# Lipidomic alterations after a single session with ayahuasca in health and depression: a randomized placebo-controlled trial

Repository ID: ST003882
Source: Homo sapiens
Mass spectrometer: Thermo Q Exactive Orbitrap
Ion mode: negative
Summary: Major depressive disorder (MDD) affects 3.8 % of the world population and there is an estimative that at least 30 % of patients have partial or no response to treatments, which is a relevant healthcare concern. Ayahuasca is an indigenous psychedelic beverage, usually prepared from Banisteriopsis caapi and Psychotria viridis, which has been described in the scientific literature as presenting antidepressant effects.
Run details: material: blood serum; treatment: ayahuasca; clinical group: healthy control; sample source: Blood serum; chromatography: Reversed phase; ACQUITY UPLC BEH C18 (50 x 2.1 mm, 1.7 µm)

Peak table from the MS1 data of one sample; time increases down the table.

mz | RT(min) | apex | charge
411.3485 | 8.98 | 1.6e5 | -
203.0294 | 8.99 | 1.7e5 | -
465.0331 | 9.01 | 3.2e5 | -
621.2622 | 9.01 | 2.8e5 | -
693.3017 | 9.01 | 2.4e5 | -
466.5774 | 9.01 | 1.9e5 | -
442.9796 | 9.01 | 1.6e5 | -
275.1501 | 9.01 | 1.5e5 | -
158.9888 | 9.01 | 1.3e5 | -
182.9886 | 9.01 | 9.7e4 | -
454.2918 | 9.02 | 3.5e5 | -
563.2777 | 9.02 | 2.8e5 | -
887.5660 | 9.02 | 2.2e5 | -
766.2882 | 9.02 | 1.8e5 | -
605.2508 | 9.02 | 1.7e5 | -
215.1289 | 9.02 | 1.7e5 | -
317.1967 | 9.02 | 1.4e5 | -
229.1080 | 9.02 | 1.3e5 | -
412.9514 | 9.02 | 1.2e5 | -
418.9138 | 9.02 | 1.1e5 | -
465.5806 | 9.03 | 4.1e5 | -
547.2958 | 9.03 | 3.3e5 | -
346.1773 | 9.03 | 2.8e5 | -
317.1605 | 9.03 | 2.0e5 | -
369.3015 | 9.03 | 1.8e5 | -
155.1078 | 9.03 | 1.7e5 | -
354.0140 | 9.03 | 1.5e5 | -
213.0153 | 9.03 | 1.5e5 | -
225.1134 | 9.03 | 1.5e5 | -
279.0393 | 9.03 | 1.4e5 | -
113.0609 | 9.03 | 1.4e5 | -
558.2999 | 9.03 | 1.1e5 | -
508.4816 | 9.04 | 2.7e5 | -
116.3284 | 9.04 | 2.5e5 | -
603.3069 | 9.04 | 2.0e5 | -
509.3158 | 9.04 | 1.5e5 | -
527.3235 | 9.04 | 1.5e5 | -
192.1394 | 9.04 | 1.1e5 | -
465.0481 | 9.06 | 3.5e5 | -
394.9814 | 9.06 | 2.2e5 | -
537.4875 | 9.06 | 1.5e5 | -
291.0077 | 9.06 | 1.5e5 | -
141.0623 | 9.06 | 1.4e5 | -
522.2385 | 9.07 | 2.8e5 | -
318.9953 | 9.07 | 1.9e5 | -
298.1565 | 9.07 | 1.7e5 | -
270.2524 | 9.07 | 1.7e5 | -
229.0449 | 9.07 | 1.3e5 | -
582.3768 | 9.08 | 2.3e5 | -
434.8606 | 9.08 | 1.6e5 | -
408.2864 | 9.08 | 1.5e5 | -
255.9492 | 9.08 | 1.3e5 | -
264.9463 | 9.08 | 1.3e5 | -
156.0049 | 9.08 | 1.2e5 | -
221.0667 | 9.08 | 1.0e5 | -
681.3023 | 9.09 | 2.1e5 | -
731.4779 | 9.09 | 2.0e5 | -
112.9825 | 9.09 | 1.3e5 | -
614.9849 | 9.09 | 1.3e5 | -
116.4532 | 9.09 | 1.2e5 | -
371.2086 | 9.09 | 1.1e5 | -
387.2029 | 9.09 | 1.0e5 | -
557.3008 | 9.10 | 4.3e5 | -
217.0138 | 9.10 | 4.0e5 | -
544.2310 | 9.10 | 2.9e5 | -
694.2479 | 9.10 | 2.6e5 | -
586.3341 | 9.10 | 2.4e5 | -
548.2974 | 9.10 | 2.1e5 | -
565.2674 | 9.10 | 2.0e5 | -
364.9856 | 9.10 | 1.5e5 | -
855.5922 | 9.10 | 1.4e5 | -
328.9591 | 9.10 | 1.2e5 | -
273.1345 | 9.12 | 2.1e5 | -
126.9051 | 9.12 | 1.9e5 | -
255.1243 | 9.12 | 1.4e5 | -
532.2870 | 9.12 | 1.2e5 | -
302.9990 | 9.13 | 2.0e5 | -
377.0037 | 9.13 | 1.8e5 | -
203.0297 | 9.13 | 1.8e5 | -
360.0168 | 9.13 | 1.7e5 | -
686.5687 | 9.13 | 1.6e5 | -
276.9430 | 9.13 | 1.4e5 | -
369.3012 | 9.13 | 1.4e5 | -
301.1296 | 9.13 | 1.2e5 | -
287.1502 | 9.13 | 1.1e5 | -
697.3272 | 9.14 | 4.4e5 | -
870.6240 | 9.14 | 4.4e5 | -
602.3102 | 9.14 | 3.9e5 | -
156.9441 | 9.14 | 2.0e5 | -
460.3308 | 9.14 | 1.9e5 | -
285.2710 | 9.14 | 1.8e5 | -
217.0879 | 9.14 | 1.8e5 | -
343.1762 | 9.14 | 1.5e5 | -
178.0955 | 9.14 | 1.3e5 | -
677.2911 | 9.14 | 1.2e5 | -
637.3057 | 9.15 | 1.8e5 | -
149.0607 | 9.15 | 1.3e5 | -
241.1809 | 9.15 | 1.3e5 | -
200.1739 | 9.15 | 1.3e5 | -
141.0113 | 9.16 | 2.8e5 | -
301.0108 | 9.16 | 2.2e5 | -
192.1394 | 9.18 | 1.4e5 | -
301.1655 | 9.18 | 1.4e5 | -
459.2618 | 9.18 | 1.2e5 | -
182.9886 | 9.18 | 1.1e5 | -
197.3094 | 9.18 | 9.2e4 | -
517.2800 | 9.19 | 1.6e5 | -
285.2074 | 9.19 | 1.6e5 | -
423.3842 | 9.19 | 1.6e5 | -
442.9797 | 9.19 | 1.4e5 | -
287.1140 | 9.19 | 9.2e4 | -
767.2867 | 9.20 | 1.7e5 | -
241.1447 | 9.20 | 1.7e5 | -
243.1603 | 9.20 | 1.5e5 | -
345.1555 | 9.20 | 1.2e5 | -
628.3438 | 9.20 | 1.2e5 | -
445.2435 | 9.20 | 1.2e5 | -
633.3262 | 9.20 | 1.1e5 | -
327.2541 | 9.20 | 1.1e5 | -
339.3268 | 9.21 | 4.0e5 | 1
259.1553 | 9.21 | 1.7e5 | -
331.1766 | 9.21 | 1.7e5 | -
466.3540 | 9.21 | 1.6e5 | -
642.2635 | 9.21 | 1.2e5 | -
122.0329 | 9.21 | 1.2e5 | -
407.2941 | 9.21 | 1.2e5 | -
245.9975 | 9.21 | 1.1e5 | -
361.0119 | 9.22 | 1.4e5 | -
229.1445 | 9.22 | 1.3e5 | -
173.1182 | 9.22 | 1.2e5 | -
287.9115 | 9.22 | 1.1e5 | -
200.9451 | 9.24 | 1.6e5 | -
227.1290 | 9.24 | 1.3e5 | -
213.0156 | 9.24 | 1.2e5 | -
535.3863 | 9.25 | 1.4e5 | -
137.0245 | 9.25 | 1.2e5 | -
141.0921 | 9.25 | 1.1e5 | -
294.1791 | 9.25 | 9.8e4 | -
169.0169 | 9.25 | 9.7e4 | -
341.1963 | 9.25 | 9.3e4 | -
558.3009 | 9.26 | 2.0e5 | -
202.9970 | 9.26 | 1.6e5 | -
431.0297 | 9.26 | 1.4e5 | -
387.3299 | 9.26 | 1.4e5 | -
864.5752 | 9.27 | 2.5e5 | 1
141.0109 | 9.27 | 2.3e5 | -
479.3056 | 9.27 | 1.8e5 | -
194.9281 | 9.27 | 1.3e5 | -
217.1082 | 9.27 | 1.2e5 | -
846.6216 | 9.29 | 1.7e5 | -
363.0427 | 9.29 | 1.4e5 | -
276.9315 | 9.29 | 1.3e5 | -
484.2644 | 9.29 | 1.2e5 | -
157.0506 | 9.29 | 1.2e5 | -
209.0670 | 9.29 | 1.1e5 | -
229.0447 | 9.29 | 1.0e5 | -
116.4531 | 9.29 | 9.1e4 | -
162.0197 | 9.30 | 1.8e5 | -
597.3491 | 9.30 | 1.5e5 | -
285.2710 | 9.30 | 1.5e5 | -
854.5931 | 9.30 | 1.3e5 | -
225.1135 | 9.30 | 1.3e5 | -
639.5685 | 9.31 | 2.9e5 | -
345.1555 | 9.31 | 1.5e5 | -
669.2576 | 9.31 | 1.1e5 | -
285.2071 | 9.31 | 1.0e5 | -
465.4307 | 9.32 | 1.4e5 | -
840.5772 | 9.32 | 1.2e5 | -
361.1869 | 9.32 | 1.2e5 | -
457.2809 | 9.32 | 8.3e4 | -
465.0469 | 9.33 | 1.8e5 | -
387.3302 | 9.33 | 1.8e5 | -
217.0171 | 9.33 | 1.7e5 | -
216.9197 | 9.33 | 1.6e5 | -
224.0233 | 9.33 | 1.3e5 | -
345.1919 | 9.33 | 1.3e5 | -
285.1346 | 9.33 | 1.1e5 | -
463.3289 | 9.35 | 1.8e5 | -
209.9690 | 9.35 | 1.3e5 | -
311.9017 | 9.35 | 1.2e5 | -
343.1761 | 9.35 | 1.1e5 | -
371.1707 | 9.35 | 1.1e5 | -
642.5423 | 9.35 | 1.0e5 | -
415.1978 | 9.35 | 1.0e5 | -
231.0874 | 9.35 | 9.9e4 | -
394.9813 | 9.36 | 1.6e5 | -
742.2978 | 9.36 | 1.4e5 | -
155.1078 | 9.36 | 1.4e5 | -
215.1289 | 9.36 | 1.3e5 | -
227.1289 | 9.36 | 1.2e5 | -
228.0454 | 9.37 | 2.4e5 | -
431.2285 | 9.37 | 1.8e5 | -
174.9925 | 9.37 | 1.7e5 | -
389.1820 | 9.37 | 1.5e5 | -
333.1555 | 9.37 | 1.2e5 | -
545.0146 | 9.37 | 1.0e5 | -
221.0666 | 9.37 | 9.1e4 | -
169.0170 | 9.38 | 1.4e5 | -
252.9789 | 9.38 | 1.2e5 | -
767.2862 | 9.38 | 9.5e4 | -
216.0043 | 9.38 | 9.0e4 | -
257.2120 | 9.38 | 8.9e4 | -
216.9170 | 9.39 | 1.6e5 | -
479.3748 | 9.39 | 1.3e5 | -
186.1137 | 9.39 | 1.0e5 | -
213.1135 | 9.39 | 1.0e5 | -
331.1768 | 9.39 | 1.0e5 | -
245.1033 | 9.39 | 9.5e4 | -
363.0426 | 9.41 | 1.1e5 | -
187.1340 | 9.41 | 1.0e5 | -
267.2332 | 9.41 | 1.0e5 | -
391.3159 | 9.41 | 9.2e4 | -
203.9828 | 9.42 | 1.5e5 | -
330.9473 | 9.42 | 9.2e4 | -
423.3845 | 9.43 | 1.7e5 | -
512.3278 | 9.43 | 1.4e5 | -
180.0667 | 9.43 | 1.4e5 | -
871.6265 | 9.44 | 2.1e5 | -
473.3843 | 9.44 | 1.9e5 | -
241.1446 | 9.44 | 1.7e5 | -
448.9969 | 9.44 | 1.3e5 | -
412.9508 | 9.44 | 1.1e5 | -
141.0112 | 9.45 | 2.4e5 | -
354.0139 | 9.45 | 1.7e5 | -
300.2626 | 9.45 | 1.6e5 | -
768.3157 | 9.45 | 1.3e5 | -
226.1450 | 9.45 | 1.3e5 | -
479.3056 | 9.45 | 1.2e5 | -
411.3483 | 9.45 | 1.2e5 | -
684.5975 | 9.45 | 1.1e5 | -
519.3490 | 9.45 | 9.9e4 | -
465.0456 | 9.47 | 1.5e5 | -
465.5815 | 9.47 | 1.4e5 | -
183.0049 | 9.47 | 9.6e4 | -
415.2340 | 9.48 | 1.3e5 | -
213.0154 | 9.48 | 1.2e5 | -
347.1714 | 9.48 | 1.0e5 | -
418.9134 | 9.48 | 9.8e4 | -
301.9807 | 9.48 | 8.9e4 | -
437.2765 | 9.49 | 1.6e5 | -
509.3157 | 9.49 | 1.6e5 | -
765.3408 | 9.49 | 1.3e5 | -
642.2637 | 9.49 | 1.1e5 | -
269.1395 | 9.49 | 7.9e4 | -
537.3044 | 9.50 | 1.6e5 | -
665.5833 | 9.50 | 1.2e5 | -
204.0265 | 9.50 | 1.1e5 | -
311.9019 | 9.50 | 1.1e5 | -
743.2953 | 9.50 | 1.1e5 | -
621.0020 | 9.50 | 9.4e4 | -
336.9526 | 9.50 | 8.8e4 | -
471.2903 | 9.53 | 2.1e5 | -
224.9930 | 9.53 | 1.9e5 | -
173.1183 | 9.53 | 1.6e5 | -
364.8891 | 9.53 | 1.3e5 | -
317.1969 | 9.53 | 1.3e5 | -
510.9185 | 9.53 | 8.3e4 | -
209.9342 | 9.54 | 1.2e5 | -
241.1808 | 9.55 | 1.0e5 | -
171.0664 | 9.55 | 9.9e4 | -
748.3322 | 9.55 | 9.4e4 | -
285.2073 | 9.56 | 1.4e5 | -
535.3863 | 9.56 | 1.3e5 | -
403.2337 | 9.56 | 1.1e5 | -
217.0885 | 9.57 | 1.8e5 | -
289.1295 | 9.57 | 1.4e5 | -
197.9630 | 9.57 | 1.3e5 | -
431.0303 | 9.57 | 1.1e5 | -
415.2339 | 9.57 | 8.3e4 | -
141.0112 | 9.59 | 2.9e5 | -
459.2608 | 9.59 | 1.2e5 | -
465.4309 | 9.59 | 1.2e5 | -
486.3107 | 9.59 | 9.9e4 | -
153.0921 | 9.59 | 7.5e4 | -
361.0120 | 9.60 | 1.7e5 | -
245.9971 | 9.60 | 1.3e5 | -
378.9855 | 9.60 | 1.2e5 | -
817.6441 | 9.60 | 1.1e5 | -
227.0925 | 9.60 | 1.1e5 | -
433.3168 | 9.60 | 1.1e5 | -
441.0183 | 9.61 | 1.7e5 | -
216.9185 | 9.61 | 1.6e5 | -
269.0132 | 9.61 | 1.3e5 | -
465.0395 | 9.61 | 1.2e5 | -
201.0205 | 9.61 | 1.1e5 | -
219.9992 | 9.61 | 1.1e5 | -
137.0275 | 9.62 | 3.6e5 | -
225.1134 | 9.62 | 1.4e5 | -
301.9808 | 9.62 | 1.3e5 | -
173.0819 | 9.62 | 1.2e5 | -
375.2028 | 9.62 | 1.2e5 | -
183.0048 | 9.62 | 1.1e5 | -
224.0232 | 9.62 | 8.9e4 | -
563.2851 | 9.64 | 1.9e5 | -
168.0197 | 9.64 | 1.8e5 | -
686.5694 | 9.64 | 1.3e5 | -
148.9702 | 9.64 | 1.2e5 | -
433.2081 | 9.64 | 1.2e5 | -
270.2523 | 9.64 | 1.2e5 | -
169.0170 | 9.64 | 1.1e5 | -
283.1917 | 9.65 | 1.5e5 | -
168.0302 | 9.65 | 1.2e5 | -
408.8703 | 9.65 | 1.1e5 | -
767.2864 | 9.65 | 1.1e5 | -
525.3098 | 9.65 | 8.6e4 | -
331.1766 | 9.65 | 8.2e4 | -
303.1450 | 9.66 | 1.1e5 | -
171.0201 | 9.66 | 1.0e5 | -
818.5901 | 9.66 | 8.5e4 | -
255.1240 | 9.67 | 9.5e4 | -
182.9887 | 9.68 | 9.8e4 | -
659.3720 | 9.68 | 7.8e4 | -
248.0800 | 9.70 | 1.8e5 | -
200.1738 | 9.70 | 1.6e5 | -
216.9890 | 9.70 | 1.5e5 | -
389.1819 | 9.70 | 1.3e5 | -
375.2937 | 9.70 | 1.3e5 | -
217.0896 | 9.71 | 1.7e5 | -
134.8652 | 9.71 | 1.7e5 | -
156.0051 | 9.71 | 1.2e5 | -
693.3012 | 9.71 | 1.2e5 | -
173.0455 | 9.71 | 1.1e5 | -
532.9818 | 9.71 | 1.1e5 | -
346.8788 | 9.71 | 1.0e5 | -
163.0401 | 9.71 | 1.0e5 | -
227.0924 | 9.71 | 8.0e4 | -
846.6213 | 9.71 | 7.7e4 | -
203.0298 | 9.72 | 2.3e5 | -
162.0197 | 9.72 | 1.4e5 | -
291.0078 | 9.72 | 1.2e5 | -
194.9888 | 9.72 | 1.1e5 | -
229.1081 | 9.72 | 1.1e5 | -
194.9281 | 9.73 | 1.3e5 | -
387.3302 | 9.73 | 1.3e5 | -
149.0095 | 9.73 | 1.2e5 | -
221.9994 | 9.73 | 1.1e5 | -
155.1078 | 9.73 | 9.5e4 | -
131.0713 | 9.73 | 9.4e4 | -
742.2987 | 9.73 | 8.5e4 | -
845.6756 | 9.74 | 1.4e5 | -
681.3018 | 9.74 | 1.2e5 | -
347.1714 | 9.74 | 1.1e5 | -
336.9518 | 9.74 | 1.0e5 | -
187.1340 | 9.74 | 1.0e5 | -
471.2925 | 9.76 | 1.3e5 | -
733.5505 | 9.77 | 2.3e5 | -
512.3291 | 9.78 | 1.0e5 | -
408.8700 | 9.79 | 1.3e5 | -
345.1923 | 9.79 | 1.1e5 | -
309.0320 | 9.79 | 1.0e5 | -
415.1976 | 9.79 | 1.0e5 | -
123.0564 | 9.79 | 6.7e4 | -
148.9702 | 9.81 | 1.0e5 | -
137.0275 | 9.82 | 4.4e5 | -
226.1452 | 9.82 | 1.1e5 | -
285.2074 | 9.82 | 1.0e5 | -
403.2340 | 9.82 | 1.0e5 | -
270.2523 | 9.82 | 8.2e4 | -
216.9889 | 9.83 | 1.6e5 | -
453.2972 | 9.83 | 1.5e5 | -
474.8535 | 9.83 | 1.0e5 | -
231.0873 | 9.83 | 1.0e5 | -
359.0842 | 9.83 | 9.7e4 | -
734.5545 | 9.84 | 1.4e5 | -
157.0506 | 9.84 | 1.4e5 | -
186.1136 | 9.84 | 1.2e5 | -
341.1963 | 9.84 | 1.0e5 | -
413.2207 | 9.84 | 9.7e4 | -
169.9288 | 9.85 | 3.0e5 | -
360.0170 | 9.85 | 1.6e5 | -
445.2439 | 9.85 | 1.3e5 | -
412.9506 | 9.85 | 1.1e5 | -
215.1653 | 9.85 | 8.4e4 | -
463.3288 | 9.87 | 1.1e5 | -
227.0926 | 9.87 | 9.7e4 | -
169.0170 | 9.87 | 9.7e4 | -
294.8884 | 9.87 | 9.6e4 | -
141.0249 | 9.87 | 9.1e4 | -
313.2388 | 9.87 | 6.7e4 | -
475.2550 | 9.88 | 1.5e5 | -
457.9990 | 9.88 | 1.3e5 | -
112.0016 | 9.88 | 1.2e5 | -
276.9432 | 9.88 | 1.1e5 | -
194.9887 | 9.89 | 1.1e5 | -
209.9342 | 9.89 | 8.7e4 | -
280.9743 | 9.90 | 1.7e5 | -
229.1080 | 9.90 | 1.4e5 | -
227.1291 | 9.90 | 1.4e5 | -
158.9888 | 9.90 | 9.7e4 | -
619.3251 | 9.90 | 8.9e4 | -
216.9181 | 9.91 | 1.6e5 | -
343.1762 | 9.91 | 1.3e5 | -
149.0094 | 9.91 | 1.2e5 | -
392.9055 | 9.91 | 1.2e5 | -
141.0921 | 9.91 | 1.1e5 | -
126.9872 | 9.93 | 1.1e5 | -
358.9460 | 9.93 | 8.7e4 | -
137.0275 | 9.94 | 4.0e5 | -
141.0115 | 9.94 | 2.2e5 | -
693.2466 | 9.94 | 1.3e5 | -
